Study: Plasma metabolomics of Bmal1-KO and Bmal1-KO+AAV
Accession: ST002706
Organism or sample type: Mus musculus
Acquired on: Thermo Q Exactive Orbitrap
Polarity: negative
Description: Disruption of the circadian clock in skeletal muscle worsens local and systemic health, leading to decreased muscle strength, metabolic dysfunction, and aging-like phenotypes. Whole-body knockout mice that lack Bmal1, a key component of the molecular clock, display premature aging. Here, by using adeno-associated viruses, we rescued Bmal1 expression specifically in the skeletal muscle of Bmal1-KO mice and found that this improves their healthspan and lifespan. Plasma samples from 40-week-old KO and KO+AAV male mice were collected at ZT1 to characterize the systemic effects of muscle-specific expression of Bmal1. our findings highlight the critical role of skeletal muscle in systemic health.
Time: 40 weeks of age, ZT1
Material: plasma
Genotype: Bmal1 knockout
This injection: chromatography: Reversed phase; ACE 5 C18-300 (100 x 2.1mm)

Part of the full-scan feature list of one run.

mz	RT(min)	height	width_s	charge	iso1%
111.009	1.01	1.2e5	1	-	-
85.029	1.01	1.2e5	3	-	-
935.199	1.02	6.4e5	7	-	-
206.103	1.02	2.6e5	2	-	-
79.956	1.02	2.6e5	1	-	-
354.001	1.02	2.1e5	3	-	-
173.009	1.02	1.5e5	2	-	-
937.198	1.02	1.4e5	3	-	-
744.279	1.02	7.8e5	3	1	44
623.132	1.02	3.6e5	7	-	-
767.264	1.02	1.7e5	2	-	-
356.072	1.02	2.2e5	2	-	-
291.515	1.02	2.1e5	2	-	-
233.047	1.02	2.0e5	4	-	-
920.230	1.03	4.3e5	7	1	37
936.206	1.03	2.1e5	4	-	-
416.099	1.03	2.0e5	1	-	-
299.098	1.03	2.0e5	2	-	-
349.040	1.03	1.1e5	1	-	-
155.046	1.03	6.2e5	3	-	-
480.091	1.03	3.9e5	3	-	-
913.221	1.03	2.6e5	3	1	57
79.956	1.03	2.4e5	1	-	-
629.144	1.03	1.4e5	1	-	-
438.078	1.03	1.2e5	6	-	-
646.090	1.03	1.1e5	2	-	-
897.247	1.03	5.9e5	7	1	41
267.072	1.03	3.0e5	7	-	-
98.949	1.04	1.7e5	2	-	-
608.162	1.04	1.2e5	2	-	-
223.038	1.04	1.2e5	1	-	-
622.133	1.04	8.3e5	9	-	-
941.209	1.04	4.5e5	8	1	38
79.956	1.04	2.2e5	1	-	-
958.182	1.04	1.4e5	2	-	-
405.025	1.04	1.2e5	4	-	-
163.061	1.04	4.8e5	3	-	-
353.019	1.04	1.3e5	7	-	-
223.975	1.04	1.2e5	2	-	-
159.978	1.05	3.6e5	3	-	-
189.004	1.05	2.0e5	4	-	-
282.083	1.05	1.5e5	3	-	-
951.172	1.05	1.1e5	5	-	-
146.964	1.05	2.7e5	5	-	-
140.996	1.05	2.5e5	6	-	-
248.096	1.05	1.6e5	6	-	-
89.013	1.05	1.1e5	4	-	-
161.975	1.05	1.3e5	2	-	-
427.006	1.05	1.3e5	6	-	-
411.031	1.06	4.8e5	12	-	-
130.998	1.06	1.3e5	3	-	-
144.967	1.06	7.4e5	6	-	-
488.119	1.06	4.0e5	2	1	18
403.061	1.06	3.5e5	13	-	-
272.088	1.06	1.7e5	4	-	-
115.040	1.06	1.6e5	13	-	-
169.904	1.06	3.0e5	4	-	-
160.941	1.06	1.3e5	3	-	-
231.000	1.06	1.2e5	2	-	-
112.937	1.07	7.1e5	10	-	-
105.960	1.07	4.3e5	3	-	-
348.001	1.07	2.7e5	5	-	-
225.007	1.07	2.5e5	3	-	-
687.074	1.07	1.9e5	4	-	-
424.952	1.07	1.1e5	2	-	-
395.004	1.07	1.3e5	4	-	-
79.956	1.07	1.2e5	1	-	-
217.046	1.08	8.1e5	3	1	8
94.925	1.08	5.5e5	5	-	-
159.041	1.08	4.4e5	3	-	-
112.040	1.08	4.0e5	4	-	-
154.996	1.08	2.9e5	6	-	-
386.998	1.08	2.5e5	7	-	-
681.065	1.08	1.7e5	5	-	-
245.040	1.08	1.7e5	7	-	-
201.034	1.08	1.5e5	2	-	-
671.100	1.08	1.5e5	4	-	-
410.977	1.08	1.4e5	4	-	-
666.096	1.08	1.2e5	3	-	-
115.934	1.08	1.1e5	3	-	-
174.040	1.08	4.6e5	3	-	-
145.062	1.08	4.3e5	5	-	-
357.029	1.08	3.7e5	6	-	-
408.979	1.08	3.2e5	5	-	-
373.002	1.08	1.8e5	8	-	-
645.112	1.08	1.4e5	4	-	-
233.936	1.08	1.3e5	2	-	-
110.899	1.08	2.2e5	11	-	-
205.035	1.08	1.3e5	3	-	-
164.986	1.09	3.7e5	2	-	-
233.030	1.09	2.8e5	2	-	-
182.997	1.09	2.4e5	2	-	-
351.051	1.09	2.0e5	3	-	-
259.092	1.09	1.8e5	3	-	-
256.991	1.09	1.5e5	2	-	-
162.839	1.09	1.5e5	6	-	-
279.035	1.09	1.5e5	3	-	-
247.058	1.09	1.1e5	3	-	-
393.005	1.09	3.6e5	5	-	-
371.022	1.09	2.2e5	5	-	-
94.925	1.09	6.1e5	1	-	-
114.020	1.09	3.0e5	7	-	-
170.943	1.09	2.2e5	3	-	-
197.022	1.09	2.0e5	4	-	-
330.093	1.09	1.2e5	4	-	-
160.842	1.10	1.6e5	6	-	-
321.062	1.10	2.3e5	5	-	-
146.082	1.10	1.6e5	3	-	-
118.931	1.10	2.0e5	10	-	-
337.024	1.10	1.4e5	2	-	-
229.047	1.11	4.2e5	8	-	-
199.805	1.12	1.3e5	3	-	-
469.068	1.12	4.3e5	3	-	-
275.021	1.12	3.4e5	3	-	-
239.077	1.12	3.3e5	3	-	-
72.992	1.12	1.5e5	5	-	-
518.061	1.12	1.3e5	3	-	-
150.023	1.12	1.1e5	4	-	-
252.963	1.12	1.1e5	3	-	-
447.086	1.12	6.6e5	3	-	-
474.097	1.12	6.6e5	3	1	18
512.051	1.12	2.3e5	3	-	-
271.092	1.12	1.7e5	3	-	-
463.061	1.12	1.6e5	3	-	-
433.014	1.12	1.3e5	7	-	-
71.013	1.13	5.8e5	6	-	-
485.043	1.13	2.5e5	3	1	23
187.109	1.13	1.6e5	3	-	-
308.991	1.13	1.4e5	3	-	-
491.049	1.13	1.3e5	3	-	-
206.946	1.13	1.3e5	3	-	-
289.018	1.13	5.7e5	2	1	17
212.954	1.13	3.5e5	3	-	-
197.807	1.13	2.3e5	4	-	-
550.162	1.13	1.8e5	3	-	-
316.028	1.13	6.7e5	3	1	14
496.079	1.13	3.9e5	3	-	-
490.071	1.13	2.0e5	3	-	-
338.011	1.13	1.9e5	2	-	-
332.001	1.13	1.6e5	3	-	-
448.089	1.13	1.6e5	3	-	-
213.052	1.13	1.4e5	4	-	-
534.035	1.13	1.1e5	3	-	-
304.991	1.13	1.1e5	2	-	-
195.811	1.14	2.1e5	3	-	-
222.983	1.14	1.9e5	3	-	-
249.994	1.14	1.5e5	4	-	-
214.952	1.14	1.5e5	3	-	-
239.966	1.14	3.4e5	4	-	-
343.039	1.14	2.8e5	3	-	-
152.996	1.14	2.2e5	2	-	-
178.054	1.14	1.6e5	3	-	-
228.928	1.14	1.2e5	3	-	-
217.983	1.14	9.0e5	4	-	-
231.062	1.14	8.5e5	4	1	10
386.033	1.14	6.0e5	4	-	-
219.980	1.14	3.2e5	4	-	-
201.001	1.14	2.6e5	3	-	-
121.029	1.14	2.4e5	17	-	-
577.174	1.14	2.3e5	4	1	24
253.044	1.14	1.3e5	3	-	-
408.014	1.14	1.3e5	3	-	-
182.007	1.15	8.0e5	4	-	-
241.962	1.15	1.4e5	4	-	-
251.064	1.15	1.1e5	3	-	-
255.940	1.15	1.9e5	3	-	-
228.012	1.15	1.7e5	4	-	-
240.099	1.15	1.6e5	3	-	-
233.957	1.15	1.2e5	4	-	-
416.142	1.16	7.0e5	6	1	20
150.886	1.16	1.1e5	3	-	-
175.024	1.16	6.2e5	5	1	17
154.919	1.16	1.8e5	6	-	-
204.004	1.16	1.8e5	3	-	-
72.992	1.16	1.4e5	5	-	-
172.073	1.17	5.0e5	3	-	-
108.902	1.17	3.6e5	11	-	-
152.884	1.17	1.3e5	4	-	-
117.075	1.17	2.0e5	4	-	-
174.030	1.17	1.5e5	4	-	-
296.134	1.17	1.2e5	3	-	-
94.925	1.17	7.5e5	6	-	-
161.022	1.17	2.0e5	5	-	-
389.114	1.17	1.9e5	2	1	25
200.033	1.17	1.5e5	4	-	-
96.922	1.17	1.3e5	11	-	-
192.981	1.18	6.9e5	3	1	7
149.045	1.18	4.4e5	3	-	-
259.093	1.18	1.9e5	3	-	-
217.083	1.18	1.3e5	4	-	-
542.153	1.18	7.5e5	3	1	25
222.008	1.18	4.3e5	4	1	5
564.135	1.18	2.9e5	3	1	23
136.040	1.18	2.8e5	3	-	-
242.940	1.18	1.3e5	3	-	-
88.040	1.18	1.3e5	2	-	-
226.966	1.18	6.8e5	3	1	8
204.984	1.18	5.7e5	3	1	8
180.030	1.18	4.9e5	3	1	12
520.171	1.18	4.6e5	3	1	29
302.013	1.18	2.6e5	3	-	-
332.146	1.18	2.2e5	4	-	-
326.047	1.18	2.0e5	3	-	-
444.155	1.18	1.7e5	3	-	-
220.939	1.18	1.4e5	6	-	-
202.036	1.18	1.4e5	3	-	-
495.144	1.18	1.1e5	2	-	-
286.040	1.19	9.2e5	3	1	10
163.025	1.19	7.1e5	3	-	-
296.068	1.19	5.8e5	3	1	13
214.065	1.19	4.4e5	3	-	-
318.076	1.19	3.0e5	3	-	-
157.026	1.19	2.8e5	3	-	-
182.976	1.19	2.4e5	3	-	-
558.126	1.19	1.6e5	3	1	30
364.055	1.19	1.4e5	3	-	-
279.035	1.19	1.1e5	3	-	-
98.007	1.19	6.3e5	3	-	-
457.169	1.19	5.9e5	2	1	27
200.965	1.19	3.6e5	11	-	-
110.970	1.19	2.6e5	7	-	-
173.009	1.19	2.4e5	2	-	-
194.997	1.19	2.4e5	2	-	-
354.028	1.19	1.4e5	3	-	-
312.042	1.19	1.1e5	3	-	-
236.995	1.19	5.4e5	3	-	-
493.146	1.19	2.3e5	2	1	29
197.022	1.19	1.9e5	3	-	-
580.109	1.19	1.3e5	3	-	-
771.240	1.19	1.1e5	2	-	-
293.049	1.20	6.8e5	2	1	11
209.000	1.20	1.9e5	3	-	-
345.995	1.20	1.4e5	3	-	-
275.038	1.20	1.2e5	2	-	-
304.010	1.20	1.1e5	3	-	-
193.005	1.20	1.1e5	3	-	-
226.978	1.20	5.2e5	2	-	-
248.960	1.20	1.8e5	3	-	-
142.992	1.20	1.5e5	3	-	-
172.025	1.20	1.2e5	3	-	-
176.056	1.20	6.9e5	3	1	7
277.054	1.20	1.9e5	2	-	-
218.066	1.21	2.0e5	3	-	-
348.123	1.21	1.7e5	2	-	-
190.036	1.21	3.6e5	4	-	-
176.993	1.22	5.1e5	3	-	-
187.022	1.22	3.2e5	2	-	-
187.109	1.22	1.6e5	3	-	-
178.990	1.22	1.6e5	3	-	-
168.963	1.22	2.9e5	2	-	-
236.059	1.22	1.5e5	3	-	-
104.954	1.23	4.4e5	11	-	-
128.960	1.23	2.9e5	8	-	-
147.030	1.23	7.5e5	3	1	6
180.973	1.23	2.0e5	5	-	-
164.947	1.23	1.3e5	3	-	-
174.956	1.24	2.4e5	3	-	-
385.136	1.24	1.7e5	5	-	-
224.955	1.24	1.7e5	3	-	-
257.078	1.24	1.1e5	3	-	-
213.001	1.24	1.2e5	2	-	-
164.927	1.24	1.2e5	5	-	-
234.983	1.24	1.1e5	2	-	-
252.018	1.24	3.0e5	3	-	-
353.010	1.24	2.5e5	6	-	-
212.968	1.24	1.8e5	2	-	-
202.973	1.25	3.7e5	3	-	-
224.999	1.25	1.2e5	1	-	-
197.807	1.25	1.2e5	2	-	-
172.985	1.25	2.7e5	2	-	-
231.048	1.25	1.3e5	1	-	-
190.018	1.25	1.2e5	2	-	-
162.957	1.26	5.0e5	2	-	-
258.996	1.26	3.0e5	1	-	-
169.061	1.26	2.8e5	3	1	8
164.954	1.26	2.2e5	2	-	-
254.981	1.26	1.2e5	2	-	-
161.009	1.26	1.2e5	2	-	-
171.077	1.26	1.1e5	3	-	-
245.041	1.26	9.3e5	3	1	9
174.088	1.26	4.3e5	3	-	-
381.039	1.26	1.6e5	3	-	-
245.024	1.26	1.3e5	2	-	-
267.023	1.27	5.1e5	3	-	-
227.031	1.27	3.6e5	2	-	-
173.994	1.27	1.9e5	1	-	-
229.082	1.27	7.8e5	3	-	-
173.057	1.27	6.3e5	3	-	-
269.025	1.27	5.1e5	12	-	-
241.980	1.27	2.7e5	2	-	-
235.039	1.27	1.9e5	1	-	-
125.001	1.27	9.0e5	5	-	-
286.104	1.27	5.7e5	2	-	-
117.019	1.27	4.2e5	4	-	-
369.005	1.27	4.1e5	9	-	-
258.096	1.27	3.2e5	2	-	-
158.046	1.27	2.8e5	5	-	-
315.117	1.27	2.5e5	2	-	-
74.024	1.28	6.4e5	4	-	-
126.998	1.28	3.1e5	4	-	-
149.009	1.28	3.1e5	4	-	-
287.038	1.28	1.8e5	2	-	-
307.035	1.29	4.0e5	7	-	-
135.030	1.29	2.5e5	4	-	-
425.031	1.29	1.9e5	1	-	-
232.975	1.29	3.5e5	6	-	-
96.969	1.29	2.4e5	40	-	-
244.022	1.29	1.7e5	3	-	-
481.068	1.29	1.6e5	1	-	-
219.009	1.30	2.6e5	2	-	-
188.045	1.30	6.3e5	5	-	-
71.013	1.30	5.4e5	5	-	-
92.031	1.30	2.4e5	5	-	-
105.019	1.30	1.7e5	2	-	-
294.983	1.30	1.6e5	7	-	-
234.983	1.31	2.1e5	1	-	-
313.051	1.31	5.0e5	6	-	-
323.007	1.31	2.1e5	2	-	-
118.998	1.31	1.1e5	1	-	-
203.042	1.31	3.6e5	6	-	-
253.092	1.31	1.6e5	4	-	-
247.030	1.31	1.5e5	6	-	-
203.014	1.32	5.4e5	7	-	-
88.946	1.32	2.9e5	5	-	-
189.046	1.32	1.8e5	1	-	-
208.973	1.32	4.1e5	12	-	-
231.967	1.32	2.0e5	2	-	-
263.008	1.32	3.8e5	12	-	-
259.033	1.32	2.0e5	3	-	-
221.077	1.33	9.6e5	2	1	9
246.005	1.33	2.8e5	3	-	-
210.044	1.33	1.7e5	2	-	-
189.004	1.33	1.7e5	2	-	-
197.006	1.33	1.4e5	2	-	-
221.012	1.33	3.2e5	5	-	-
167.023	1.33	2.3e5	2	-	-
99.008	1.33	1.5e5	5	-	-
188.056	1.34	2.7e5	2	-	-
172.025	1.34	2.1e5	2	-	-
89.991	1.34	1.2e5	1	-	-
281.026	1.34	1.2e5	1	-	-
173.009	1.34	7.4e5	4	-	-
147.018	1.34	2.7e5	5	-	-
165.030	1.34	1.7e5	2	-	-
219.991	1.34	1.5e5	2	-	-
114.019	1.34	1.3e5	2	-	-
217.046	1.34	8.3e5	4	-	-
303.131	1.34	3.7e5	2	-	-
258.030	1.34	1.9e5	4	-	-
239.065	1.34	1.7e5	2	-	-
110.970	1.34	1.6e5	38	-	-
121.041	1.34	1.2e5	2	-	-
146.046	1.35	5.0e5	2	-	-
459.087	1.35	1.2e5	4	-	-
111.008	1.35	1.1e5	1	-	-
129.019	1.35	1.1e5	1	-	-
128.035	1.35	1.5e5	3	-	-
188.093	1.36	6.8e5	2	1	14
390.137	1.36	2.4e5	2	-	-
271.093	1.36	2.2e5	3	-	-
314.100	1.36	2.1e5	2	-	-
163.061	1.36	1.3e5	2	-	-
313.018	1.36	4.6e5	3	1	13
335.000	1.36	1.8e5	3	1	12
210.088	1.36	1.4e5	2	-	-
264.963	1.36	1.1e5	5	-	-
273.003	1.36	1.7e5	3	-	-
204.970	1.36	1.6e5	3	-	-
332.991	1.36	1.1e5	2	-	-
202.972	1.37	4.4e5	4	-	-
279.009	1.37	4.1e5	8	1	12
353.010	1.37	2.3e5	14	-	-
224.955	1.37	1.9e5	3	-	-
203.996	1.37	1.7e5	3	-	-
166.996	1.37	8.2e5	8	1	6
80.974	1.38	1.2e5	19	-	-
213.001	1.38	1.2e5	3	-	-
234.134	1.39	2.1e5	2	1	16
282.029	1.39	1.8e5	16	-	-
91.028	1.40	5.4e5	6	-	-
286.054	1.40	1.3e5	3	-	-
299.122	1.40	1.4e5	3	-	-
263.096	1.40	1.1e5	3	-	-
143.035	1.41	1.6e5	36	-	-
237.018	1.42	2.6e5	4	-	-
258.042	1.42	2.3e5	5	1	9
299.085	1.42	1.8e5	3	1	9
172.985	1.42	2.1e5	9	-	-
158.015	1.42	1.5e5	18	-	-
233.030	1.43	1.6e5	6	-	-
428.083	1.43	1.5e5	7	-	-
242.114	1.43	1.1e5	3	-	-
188.949	1.44	1.4e5	7	-	-
369.090	1.44	1.1e5	3	1	19
146.046	1.44	8.2e5	4	1	6
347.109	1.44	6.6e5	3	1	13
257.078	1.44	2.8e5	3	1	10
217.119	1.44	2.7e5	4	1	11
303.083	1.44	4.5e5	3	1	12
264.018	1.44	1.5e5	15	-	-
